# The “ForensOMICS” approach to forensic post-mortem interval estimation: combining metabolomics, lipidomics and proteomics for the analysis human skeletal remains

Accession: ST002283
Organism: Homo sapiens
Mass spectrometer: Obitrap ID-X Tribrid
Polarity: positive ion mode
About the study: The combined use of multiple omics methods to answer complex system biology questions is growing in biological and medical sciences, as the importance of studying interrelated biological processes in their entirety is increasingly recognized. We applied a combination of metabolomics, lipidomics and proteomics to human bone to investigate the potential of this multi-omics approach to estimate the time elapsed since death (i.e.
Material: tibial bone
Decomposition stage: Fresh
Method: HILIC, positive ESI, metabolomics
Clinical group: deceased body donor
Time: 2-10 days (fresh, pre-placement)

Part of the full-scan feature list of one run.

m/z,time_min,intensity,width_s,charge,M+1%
692.9596,8.07,4.3e4,9,-,-
802.0224,8.07,4.3e4,7,2,58
280.8176,8.08,2.0e5,5,-,-
282.8152,8.08,1.2e5,5,-,-
536.6970,8.08,5.0e4,5,-,-
532.7012,8.09,1.7e5,8,-,-
124.9221,8.09,1.1e5,2,-,-
448.7404,8.09,7.7e4,5,-,-
784.5843,8.09,6.5e4,7,-,-
618.6600,8.09,4.8e4,6,-,-
534.6990,8.10,1.3e5,8,-,-
870.5427,8.10,6.3e4,6,-,-
700.6233,8.10,5.8e4,7,-,-
702.6213,8.10,5.7e4,6,-,-
616.6622,8.10,5.5e4,6,-,-
868.5459,8.10,5.2e4,6,-,-
120.0803,8.11,3.0e5,5,1,9
233.0779,8.11,1.1e5,10,-,-
183.0524,8.11,7.7e4,8,-,-
786.5826,8.11,7.4e4,6,-,-
680.4087,8.11,7.0e4,13,-,-
409.9202,8.11,5.7e4,6,-,-
954.5046,8.11,4.2e4,6,-,-
732.4322,8.11,4.2e4,9,-,-
254.1604,8.12,2.6e5,4,1,17
313.8515,8.12,2.5e5,9,-,-
124.9222,8.12,2.0e5,5,-,-
354.8159,8.12,1.8e5,5,-,-
397.8133,8.12,1.3e5,6,-,-
270.8544,8.12,1.3e5,4,-,-
481.7742,8.12,1.0e5,7,-,-
702.4217,8.12,9.1e4,10,2,63
636.3827,8.12,8.4e4,10,1,28
356.8122,8.12,8.0e4,5,-,-
746.4482,8.12,7.8e4,11,-,-
649.6964,8.12,7.7e4,6,-,-
658.3960,8.12,7.6e4,12,-,-
450.7382,8.12,6.3e4,5,-,-
629.3128,8.12,6.1e4,15,-,-
592.3569,8.12,5.9e4,10,2,49
